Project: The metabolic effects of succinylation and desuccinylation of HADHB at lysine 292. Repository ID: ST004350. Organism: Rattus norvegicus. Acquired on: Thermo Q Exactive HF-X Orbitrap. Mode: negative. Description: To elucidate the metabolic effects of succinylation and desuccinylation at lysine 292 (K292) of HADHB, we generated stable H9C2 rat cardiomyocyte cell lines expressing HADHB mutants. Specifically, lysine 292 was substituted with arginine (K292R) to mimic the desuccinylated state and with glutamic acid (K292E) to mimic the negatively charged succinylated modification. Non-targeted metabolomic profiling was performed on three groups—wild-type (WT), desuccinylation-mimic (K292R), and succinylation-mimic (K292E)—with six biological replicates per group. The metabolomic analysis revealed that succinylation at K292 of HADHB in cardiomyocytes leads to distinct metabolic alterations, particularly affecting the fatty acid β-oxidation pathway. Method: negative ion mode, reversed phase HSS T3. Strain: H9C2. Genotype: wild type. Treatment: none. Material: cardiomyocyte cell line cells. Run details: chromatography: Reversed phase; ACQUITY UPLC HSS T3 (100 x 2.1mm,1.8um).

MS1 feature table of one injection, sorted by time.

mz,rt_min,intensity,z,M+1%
392.3482,6.63,1.5e6,-,-
719.4885,6.63,1.3e6,-,-
504.3119,6.63,1.2e6,-,-
211.0789,6.63,1.1e6,-,-
109.0829,6.64,6.9e6,-,-
109.0872,6.64,4.6e6,-,-
938.6322,6.64,3.4e6,-,-
109.3336,6.64,3.3e6,-,-
602.3444,6.64,3.2e6,-,-
433.3163,6.64,3.1e6,-,-
109.3384,6.64,2.4e6,-,-
434.3241,6.64,2.3e6,-,-
97.1872,6.64,2.0e6,-,-
97.0755,6.64,1.9e6,-,-
275.1643,6.64,1.9e6,-,-
534.3102,6.64,1.8e6,-,-
285.1161,6.64,1.5e6,-,-
495.2557,6.64,1.5e6,-,-
819.5133,6.64,1.4e6,-,-
548.3639,6.65,6.7e6,1,56
174.0146,6.65,1.9e6,-,-
434.2667,6.65,1.8e6,-,-
521.3516,6.65,1.5e6,-,-
377.1999,6.65,1.5e6,-,-
109.2102,6.65,9.1e5,-,-
437.2680,6.67,7.2e6,1,23
432.3117,6.67,5.6e6,-,-
349.0546,6.67,5.1e6,-,-
351.0517,6.67,2.3e6,-,-
222.0764,6.67,2.0e6,-,-
509.3521,6.67,1.7e6,-,-
239.0765,6.67,1.5e6,-,-
438.7330,6.67,9.0e5,-,-
336.2987,6.67,9.0e5,-,-
94.9794,6.68,4.7e6,-,-
371.2437,6.68,1.8e6,-,-
291.1618,6.68,1.7e6,-,-
92.0205,6.68,1.7e6,-,-
488.2776,6.68,1.2e6,-,-
78.2688,6.68,9.9e5,-,-
257.1756,6.70,3.4e6,-,-
132.8666,6.70,2.2e6,-,-
504.3058,6.70,1.2e6,-,-
89.0266,6.70,8.2e5,-,-
464.2775,6.72,5.3e6,1,20
790.5599,6.72,4.0e6,-,-
422.2661,6.72,3.4e6,-,-
335.2954,6.72,3.3e6,-,-
132.8993,6.72,2.2e6,-,-
716.5250,6.72,1.3e6,-,-
211.1703,6.72,9.7e5,-,-
623.3171,6.72,8.9e5,-,-
255.1598,6.73,7.2e6,1,21
267.1953,6.73,2.8e6,-,-
255.1051,6.73,1.1e6,-,-
492.3071,6.73,8.5e5,-,-
211.0791,6.73,7.6e5,-,-
253.1803,6.73,7.2e5,-,-
293.1593,6.73,7.1e5,-,-
84.0080,6.74,7.3e6,-,-
566.3427,6.74,3.4e6,1,32
106.0398,6.74,2.8e6,-,-
223.0971,6.74,2.4e6,-,-
548.3020,6.74,1.0e6,-,-
352.8940,6.74,6.8e5,-,-
142.0191,6.74,6.6e5,-,-
299.2216,6.75,4.5e6,1,19
520.2672,6.75,2.5e6,-,-
118.9312,6.75,1.3e6,-,-
99.0077,6.75,9.9e5,-,-
113.0233,6.75,9.4e5,-,-
139.0753,6.75,9.3e5,-,-
120.0372,6.75,8.9e5,-,-
721.5028,6.75,6.9e5,-,-
325.1317,6.75,6.4e5,-,-
343.1680,6.77,3.8e6,-,-
582.5175,6.77,3.0e6,-,-
510.4955,6.77,2.4e6,-,-
509.4890,6.77,2.0e6,-,-
511.5021,6.77,1.7e6,-,-
846.6251,6.77,1.2e6,-,-
345.1646,6.77,1.1e6,-,-
777.5622,6.77,1.0e6,-,-
545.2686,6.77,9.9e5,-,-
307.1209,6.77,9.3e5,-,-
190.9478,6.77,8.2e5,-,-
237.1489,6.77,6.9e5,-,-
267.1589,6.77,6.2e5,-,-
79.9563,6.77,6.2e5,-,-
591.4639,6.78,3.8e6,1,27
461.3686,6.78,3.2e6,1,29
724.5190,6.78,1.8e6,-,-
237.0914,6.78,1.6e6,-,-
252.0817,6.78,1.4e6,-,-
842.5934,6.78,1.0e6,-,-
312.2255,6.78,7.9e5,-,-
766.5419,6.79,2.1e6,-,-
134.8641,6.79,1.8e6,-,-
724.5290,6.79,1.6e6,1,53
353.1084,6.79,1.5e6,-,-
